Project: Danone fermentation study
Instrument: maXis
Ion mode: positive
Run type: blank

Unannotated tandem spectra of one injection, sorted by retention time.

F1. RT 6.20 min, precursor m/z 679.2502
Major (>50%): 365.1345 337.1019
Moderate (15-50%): 366.1410 677.4140
Minor (<15%): 338.1133 335.2939 661.0156 411.0960 375.1696 226.9505 243.9093 632.9645 214.0973 90.9730 294.1556 619.7279 243.0980 404.9227 672.9194 368.8420 677.0452 518.9486

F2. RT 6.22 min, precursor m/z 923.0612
Major (>50%): 789.9916 677.9794
Moderate (15-50%): 565.9594 245.9350 321.9370 832.9575 433.9403 248.9159 543.9550
Minor (<15%): 339.9435 778.8884 453.9826 221.9553 341.9437 93.0108 140.0736 663.1904 777.0765 868.3454 243.9270 304.9236 790.9844

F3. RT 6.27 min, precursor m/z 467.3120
Major (>50%): 467.3079
Minor (<15%): 402.9958 400.8964 332.9633 336.9310 352.9355 462.9998 401.0553 81.0306 377.1255 272.8355 465.2389 337.1013 224.1163 300.9118 301.1411 383.0024 398.9089 415.2709

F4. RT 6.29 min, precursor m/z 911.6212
Major (>50%): 911.6194
Minor (<15%): 381.9376 233.0839 907.6071 419.2338 703.7796 298.2466 640.4940 313.1937 819.2551 363.0434 410.9200 467.3211 840.2050 368.8007 618.7184 90.9757 298.1694 379.2060 226.9592 369.0009 432.8629

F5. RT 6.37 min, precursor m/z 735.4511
Major (>50%): 735.4457
Moderate (15-50%): 689.4524 337.1036
Minor (<15%): 325.0039 691.4531 600.9928 140.0780 612.8924 203.1296 347.2455 535.1893 210.9826 523.3467 644.8459 694.0521 444.7870 457.2241 474.2668 731.4625 186.9080 184.9752 420.8664

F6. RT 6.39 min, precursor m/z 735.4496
Major (>50%): 735.4462
Minor (<15%): 690.4521 631.4063 128.9501 727.3024 689.4451 673.4579 690.4039 462.8780 519.4893 585.4184 250.9017 449.0218 732.5246 343.8727 424.2535 480.7526 695.0435 248.8758 405.2211 338.1396 502.8281

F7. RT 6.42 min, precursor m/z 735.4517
Major (>50%): 735.4501
Moderate (15-50%): 689.4490
Minor (<15%): 337.1083 189.0320 539.1190 366.1400 649.2916 168.0753 366.9450 606.7368 254.8907 643.4357 578.9143 610.7313 241.1095 128.9524 337.0787 360.8687 459.7222 547.2421 574.7769 653.9027

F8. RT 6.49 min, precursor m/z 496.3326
Major (>50%): 496.3293
Minor (<15%): 358.9559 101.0611 493.5833 90.9788 158.9657 461.8788 133.9832 226.9450 493.3421 493.9615 430.2812 113.0977 117.0872 339.1230 398.9868 452.7630 477.0464 257.1414 455.0583 427.0130 99.0807

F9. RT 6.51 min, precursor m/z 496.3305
Major (>50%): 496.3289
Minor (<15%): 226.9538 337.1132 343.1170 195.0087 246.8589 262.8745 273.1153 395.1987 479.3723 370.8154 291.2236 451.1758 310.9644 451.7189 203.1298 339.8839 351.0065

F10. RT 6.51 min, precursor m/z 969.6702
Major (>50%): 969.6695
Minor (<15%): 226.9504 337.1121 887.6930 359.0259 564.7394 736.9606 647.0457 702.8408 732.8539 548.7302 657.1700 967.6682 222.8834 239.0494 486.9695 684.9626 579.0756 593.2944 708.6962 763.6005 766.9773

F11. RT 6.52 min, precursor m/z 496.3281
Major (>50%): 496.3296
Minor (<15%): 362.9247 226.9553 373.2170 77.0576 99.1174 183.1003 99.0791 305.1182 217.0027 448.0269 461.1383 210.1162 426.2187 291.2202 385.8778 81.0348 243.0142 244.0117 325.2372 327.8266 475.5053

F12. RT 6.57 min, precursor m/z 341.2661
Major (>50%): 341.2663 163.0745
Moderate (15-50%): 339.1082
Minor (<15%): 163.0331 124.9364 176.8622 135.1128 194.1935

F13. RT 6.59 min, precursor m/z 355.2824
Major (>50%): 355.2812
Minor (<15%): 331.2986 226.9415 349.2985 243.1227 339.3535 209.1130 259.1288 186.9076 349.2404 90.9775 175.0709 296.9133 148.0859

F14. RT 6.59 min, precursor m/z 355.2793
Major (>50%): 355.2821
Minor (<15%): 353.0726 90.9756 288.9174 209.1653 308.8399 256.9876 353.3518 216.9228 226.0260 264.8437 313.2777 117.0614 133.0855 192.0392 223.0193 231.0570 307.0003 310.9266 332.3008

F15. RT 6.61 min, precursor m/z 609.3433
Major (>50%): 609.3431
Moderate (15-50%): 337.1050
Minor (<15%): 404.8528 226.9505 297.2337 306.8787 292.8810 404.8235 254.8854 490.9891 157.1223 359.7673 472.8990 332.0985 404.9123 288.8718 450.8488 582.9951 90.9732 180.9070 538.8848 323.1094

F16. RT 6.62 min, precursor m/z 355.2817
Major (>50%): 355.2796
Moderate (15-50%): 353.0800
Minor (<15%): 313.2844 330.3071 117.0681 142.9206 314.8459 93.0331 339.0240 275.8545 349.2994 281.2232 331.3017 333.3049 82.9379 90.9714 218.8806 234.9303 311.8651 118.0754 147.0857 207.0002

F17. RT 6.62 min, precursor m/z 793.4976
Major (>50%): 793.4973
Minor (<15%): 612.6994 689.4625 747.4697 740.3269 270.9783 510.2664 404.8251 482.8561 489.7396 524.8483 162.9966 630.7328 292.9230 318.2135 622.0582 288.8562 265.9477 278.8994 683.7942 204.9155 293.0752

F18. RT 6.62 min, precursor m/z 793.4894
Major (>50%): 793.4921
Minor (<15%): 747.4916 337.1042 789.5429 120.9894 87.0447 538.9115 186.9111 128.9548 789.8787 745.9875 303.9142 748.1740 436.9444 346.8822 707.4582 747.0416 748.3621 771.0333 302.9799 537.7450 667.3075

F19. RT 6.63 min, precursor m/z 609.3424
Major (>50%): 609.3384
Minor (<15%): 337.1151 252.9841 296.1498 90.9796 238.8936 348.2878 312.2609 357.9727 494.7743 296.8124 413.2623 212.9501 369.0791 562.2745 292.8806 396.7856 480.8238 204.9012 521.2314

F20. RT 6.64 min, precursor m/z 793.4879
Major (>50%): 793.4911
Minor (<15%): 747.4770 748.5123 789.5389 226.9600 262.9293 734.0309 747.5266 162.0102 603.0043 653.8685 180.9000 592.7604 704.3827 121.1038 418.9104 670.7957 350.8907 643.4022 772.7988 176.8727 358.9599

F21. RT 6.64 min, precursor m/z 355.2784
Major (>50%): 355.2799
Minor (<15%): 90.9754 338.3445 230.1426 77.0053 222.8890 120.9890 163.0713 177.0936 283.1626 295.2742 332.3030 251.2651 331.3066 353.1200 313.2836 198.9061 353.3633

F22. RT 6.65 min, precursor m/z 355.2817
Major (>50%): 355.2799
Minor (<15%): 331.3034 273.9913 233.0750 312.9715 132.0948 339.3328 128.0659 288.9160 188.9533 169.1339 284.3572 254.2988 315.1338 297.1336 313.2896 338.3536 131.0858 142.9454 308.9278 308.8282

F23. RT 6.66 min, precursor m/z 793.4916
Major (>50%): 793.4921
Minor (<15%): 747.4985 299.1499 748.4819 198.9683 432.7869 252.8959 348.9322 87.0436 756.4764 522.0428 230.0800 273.2047 481.1502 366.9152 534.7984 731.7800 358.9178 748.4387 771.8431 128.9542 261.1672

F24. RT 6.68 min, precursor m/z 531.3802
Major (>50%): 216.9238 514.3392 164.9322 216.0388 491.0438 319.2602 194.9390 382.7773 499.0348 445.3242 528.4364 468.3066
Moderate (15-50%): 284.8893 290.8679 392.8699 240.8823 443.2802 365.1321 293.9633 310.0427 529.3685

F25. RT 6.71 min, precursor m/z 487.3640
Major (>50%): 487.3650
Minor (<15%): 226.9510 312.8455 216.9335 366.1509 288.8567 365.8360 337.1091 316.8703 318.8605 241.1939 284.9065 90.9752 354.2882 142.9547 202.0433 317.0372 359.2462 279.1204 340.8687 400.2436

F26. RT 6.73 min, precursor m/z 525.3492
Major (>50%): 525.3503
Minor (<15%): 288.8610 406.0125 496.5448 186.1279 176.1334 327.2115 380.8517 81.0298 124.0886 359.0622 133.0854 263.2968 332.1815 187.1110 216.9266 522.5786 175.1330 316.8643 337.0970 429.2718 456.7714

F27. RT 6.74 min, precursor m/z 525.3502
Major (>50%): 525.3530
Minor (<15%): 117.0902 164.9341 397.8488 516.5021 233.1839 192.9407 81.0310 292.9251 509.3934 523.3747 161.0153 194.0191 224.8963 523.6369 193.9928 397.0370 338.1077 385.2725 390.2603 454.8306 326.8933

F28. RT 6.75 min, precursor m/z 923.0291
Major (>50%): 677.9780 789.9897 565.9589
Moderate (15-50%): 247.9312 451.9515 319.9336 321.9312 433.9476 299.9249 791.0032 431.9531 655.9829 226.9459 554.7582 354.8668 566.9698 693.9934 339.9381 342.9240 658.9806 696.9341 358.9461

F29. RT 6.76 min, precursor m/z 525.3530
Major (>50%): 525.3525
Minor (<15%): 458.6660 266.9132 187.1254 337.1055 354.9935 456.8736 522.6105 443.0105 388.9087 80.9477 299.0293 87.0433 186.9134 336.9282 472.8215 81.0302 441.2119 117.0826 340.8308

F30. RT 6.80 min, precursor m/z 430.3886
Major (>50%): 430.3886 311.2899
Moderate (15-50%): 226.9453
Minor (<15%): 365.1339 212.8869 367.8171 177.0222 291.2386 90.9809 172.9565 218.9206 256.8813 428.3163 149.1277 340.3626 343.1772 264.9217 164.9322 234.9303 198.0144 226.8858 151.0896

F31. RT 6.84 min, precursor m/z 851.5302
Major (>50%): 851.5295
Moderate (15-50%): 805.5261
Minor (<15%): 806.5560 246.0382 318.8453 756.7053 806.5136 818.6241 87.0461 704.2654 759.5038 810.8093 174.9433 345.2367 655.9814 720.7784 300.8614 371.8683 847.6046 848.5764 242.9363 334.8414

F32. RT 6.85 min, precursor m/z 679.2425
Major (>50%): 365.1355 337.1063
Minor (<15%): 677.4232 366.1440 297.1052 572.7787 635.4499 337.0710 677.4781 358.8240 296.8765 233.0816 308.9070 573.7315 662.8144 80.9482 605.2507 618.0640 336.9400 378.8909 566.4147 362.8403

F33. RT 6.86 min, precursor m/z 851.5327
Major (>50%): 851.5342
Minor (<15%): 805.5386 847.5845 808.0009 749.3098 804.7493 806.5392 522.8573 701.4595 803.6813 429.2852 755.7136 848.6371 334.9670 346.8783 763.4919 848.5992 142.9458 222.8754 749.9498 849.5031 374.8298

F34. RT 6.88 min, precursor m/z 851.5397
Major (>50%): 851.5347
Minor (<15%): 226.9434 807.9891 87.0470 798.3489 576.6336 575.9019 213.0458 748.4379 283.1478 518.8773 764.4871 805.3754 249.8967 298.8516 473.2654 107.0840 338.1119 781.0076 205.0737 292.9440 355.0678

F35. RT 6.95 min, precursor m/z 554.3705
Major (>50%): 554.3727
Minor (<15%): 164.9309 175.1348 523.0385 337.1119 81.0286 115.0815 371.9202 322.8970 186.1231 542.9379 254.8972 516.9543 249.1435 349.8698 440.9562 312.8544 552.2021 226.9444 284.8222 311.2901 552.5746

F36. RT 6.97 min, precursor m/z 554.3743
Major (>50%): 554.3710
Minor (<15%): 338.1001 337.1053 280.8208 198.9516 186.1248 81.0303 331.2075 80.9507 133.0822 532.0272 128.9552 164.9261 427.9350 543.9022 398.8784 410.8401 420.8954 514.9712

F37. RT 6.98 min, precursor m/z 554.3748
Major (>50%): 554.3729
Minor (<15%): 337.1078 234.2064 216.9288 107.9754 244.8477 117.0896 503.3091 552.4211 244.1584 118.0823 482.7907 331.2365 442.9000 551.3647 184.1021 284.2636 177.0101 201.0103 283.2607 487.3250 552.5228

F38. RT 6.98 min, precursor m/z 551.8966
Major (>50%): 254.3002 215.1424 549.8530 334.8347 186.1263 297.2411 186.9104 331.2108 405.0783 466.9004 496.9756 128.9415 200.9457 289.0267
Moderate (15-50%): 337.1078 350.8725 255.1571 453.9103 517.3071 373.8918 428.8436 349.2555

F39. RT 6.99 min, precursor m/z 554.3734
Major (>50%): 554.3721
Minor (<15%): 238.8913 551.3638 175.1184 337.1149 444.8433 215.1190 254.8993 543.3866 270.9735 298.3486 507.9145 226.9506 356.2771 500.8890 89.0590 343.2211 364.8245 420.8776 530.9212 551.6172 442.7972

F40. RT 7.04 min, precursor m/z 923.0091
Major (>50%): 789.9890 923.0046
Moderate (15-50%): 677.9819 247.9301 319.9361 321.9349 565.9689 320.9116 183.9552 341.9273
Minor (<15%): 453.9449 226.9531 350.9662 245.9381 287.1210 455.9445 790.9864 232.9139 498.9052 471.9596 563.9633 303.6942

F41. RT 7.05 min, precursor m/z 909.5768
Major (>50%): 909.5750
Minor (<15%): 863.5687 228.9250 241.0411 702.8698 323.1337 905.6332 654.9216 203.1282 89.0456 254.9062 374.8894 455.0124 784.7516 226.9521 651.8439 702.7029 864.5522 572.8170 419.8821 547.0740 862.6967

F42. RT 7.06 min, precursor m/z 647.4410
Major (>50%): 337.1039
Moderate (15-50%): 338.1096
Minor (<15%): 262.1860 595.2071 113.9993 336.8966 643.9121 365.1424 451.9237 204.9267 304.8894 350.8474 368.8465 421.0373 436.2372 593.3489 640.8491 132.9830 244.8649 256.9207 262.8469 312.8539

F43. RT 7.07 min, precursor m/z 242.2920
Major (>50%): 113.0618 119.0669 85.1020 182.9080 227.1682 195.9634
Moderate (15-50%): 137.0957

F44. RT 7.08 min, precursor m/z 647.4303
Major (>50%): 337.1031
Moderate (15-50%): 647.4342 338.1135
Minor (<15%): 161.0183 448.8279 158.9659 266.9016 226.9503 600.9572 236.9253 248.8808 359.1389 610.9580 495.0135 340.3572 602.9739 288.8607 365.1360 557.7348 276.9027 519.2623

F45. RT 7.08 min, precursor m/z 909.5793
Major (>50%): 909.5788
Minor (<15%): 863.5773 566.8868 560.1417 905.6509 158.9654 869.0263 362.9221 256.9507 906.6443 90.9794 864.5647 727.8221 865.5748 492.8087 571.9370 241.1447 732.8583 763.4888 183.0601 452.8435 634.3823

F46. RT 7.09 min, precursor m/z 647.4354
Major (>50%): 337.1053
Moderate (15-50%): 647.4391
Minor (<15%): 169.8063 338.1017 265.9536 645.5071 189.0175 330.0861 355.1161 106.0592 514.2693 262.9034 601.4344 164.9333 120.9820 606.2896 293.1425 148.9339 337.0055 506.8379

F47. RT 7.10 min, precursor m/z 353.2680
Major (>50%): 353.2646
Moderate (15-50%): 331.3031
Minor (<15%): 226.9584 90.9790 351.2101 230.1429 225.0543 81.0736 244.8772 83.0870 106.0884 135.0817 199.0620 87.0061 247.8853 163.1049 351.1175 80.9472 332.3070 95.0159 132.9896 158.9636

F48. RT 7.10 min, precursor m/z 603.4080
Major (>50%): 603.4030
Moderate (15-50%): 186.9133
Minor (<15%): 364.8336 337.0980 553.0148 287.9557 226.9450 536.0198 543.2977 599.3639 220.8623 465.0533 299.0912 466.2174 470.1384 248.8814 294.0749 468.9590 463.1189 478.7163

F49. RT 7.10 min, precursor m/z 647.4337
Major (>50%): 337.1045
Moderate (15-50%): 647.4362 338.1099
Minor (<15%): 253.9109 280.9214 164.9254 337.0332 622.7946 233.9104 151.9201 215.0978 366.1352 554.2773 398.9150 427.9921 601.4560 633.4982 643.4412 395.0919 526.8439 186.9127

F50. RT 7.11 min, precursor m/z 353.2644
Major (>50%): 353.2694
Minor (<15%): 351.2121 95.0208 331.2876 90.9720 226.9495 175.1344 260.8616 125.0613 89.0362 117.0629 216.9280 316.1068 125.1363 131.0871 351.2429 236.0137 147.0796 338.1353 296.8813 80.9462 75.0298

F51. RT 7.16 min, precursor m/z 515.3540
Major (>50%): 515.3565
Moderate (15-50%): 266.1711
Minor (<15%): 90.9751 194.2324 513.3642 313.0167 341.8991 270.8610 283.2669 466.8354 280.1645 472.9698 82.9433 128.9529 226.9492 246.8650 379.0779 425.8399 164.9165 337.1190 363.1814 447.8600

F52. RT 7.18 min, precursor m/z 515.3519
Major (>50%): 133.0927 164.9295 476.3112 276.8275 229.1029 173.0199 294.0365
Moderate (15-50%): 158.9497 339.1042 337.0995 469.3425 288.8620 447.9214

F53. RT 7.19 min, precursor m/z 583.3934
Major (>50%): 583.3910
Minor (<15%): 581.8740 226.9574 400.8194 273.1553 526.3121 89.0616 543.1339 580.9235 186.9102 295.1853 224.8828 402.8081 98.1024 128.9523 254.8981 331.9357 300.9774 311.9365 314.2004 362.9247 158.9604

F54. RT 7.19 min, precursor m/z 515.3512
Major (>50%): 515.3522
Minor (<15%): 226.9488 128.9567 214.1390 456.4050 426.7545 201.0792 411.2029 101.0370 249.0347 417.2108 513.4513 132.9885 254.8912 283.2589 400.9005 457.3094 513.3906 390.8115 386.9200

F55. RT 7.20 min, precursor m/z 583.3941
Major (>50%): 583.3910
Minor (<15%): 233.1757 128.9525 175.1352 580.9194 577.4597 226.9523 89.0646 386.0944 492.9051 215.1465 242.9183 443.0045 519.1960 519.2554 216.9171 90.9769 564.4322 227.9540 376.7977 405.0085 161.0736

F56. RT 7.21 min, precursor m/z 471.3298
Major (>50%): 471.3319
Moderate (15-50%): 469.3039
Minor (<15%): 186.9147 268.9705 80.9514 307.1064 431.2015 136.1166 159.1582 169.1004 204.9176 251.0469 306.8716 469.1700 226.9556 239.1138 407.8626 426.8178

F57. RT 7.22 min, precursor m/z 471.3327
Major (>50%): 471.3273
Minor (<15%): 469.3165 337.1149 200.9476 80.9477 309.8359 264.9263 336.9119 142.9466 363.1657 416.6909 311.2924 431.0274 130.0924 156.9848 186.9064 95.0906 203.1241 469.2274 224.8571 395.3402 468.5328

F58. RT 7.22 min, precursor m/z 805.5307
Major (>50%): 805.5331
Moderate (15-50%): 200.9503 226.9462
Minor (<15%): 759.5280 760.5197 801.1118 264.9047 311.9258 647.7627 445.2220 761.2062 423.1846 464.8875 743.3132 803.5762 760.8864 504.8273 802.2552 356.9075 494.7000 643.4537 324.9360

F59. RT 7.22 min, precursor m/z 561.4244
Major (>50%): 559.3824
Moderate (15-50%): 117.0883
Minor (<15%): 101.0958 175.1319 118.0978 139.9768 249.1533 350.2605 146.0850 164.9268 469.3346 354.6913 559.8393 254.8925 446.7715 558.5731 80.9519 427.8476 448.8289 318.0786 356.1308 420.8856

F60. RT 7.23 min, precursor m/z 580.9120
Major (>50%): 117.0923 158.9623
Moderate (15-50%): 233.1771 186.1105 99.0792 255.1486 391.2160 118.0922 175.1293 244.1817 280.8254 265.1444 425.1600 302.2073 312.9900 430.9064 448.8380 578.4334 124.9964 399.0204 177.1068 226.9649

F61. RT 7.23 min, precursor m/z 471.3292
Major (>50%): 471.3294
Moderate (15-50%): 158.9633
Minor (<15%): 437.7745 184.9712 469.3138 266.0174 145.0861 244.8735 177.0143 80.9465 299.1854 142.9531 254.9894 337.0827 402.4040 294.0610 364.8247 371.2093 387.8156 338.9264 363.1718 206.9693

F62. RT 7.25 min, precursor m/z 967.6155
Major (>50%): 967.6235
Moderate (15-50%): 921.6154 226.9527
Minor (<15%): 158.9658 386.8289 291.2285 87.0473 322.8944 341.1931 878.6144 209.1402 254.1393 902.7429 895.3237 90.9532 244.9989 301.8820 456.8329 512.6890 718.7762 798.2456 427.8386

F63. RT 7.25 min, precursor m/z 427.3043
Major (>50%): 427.3008
Moderate (15-50%): 324.3183
Minor (<15%): 358.9419 87.0438 361.9675 381.2669 164.9214 325.2935 254.8927 226.9485 204.9252 348.3258 90.9766
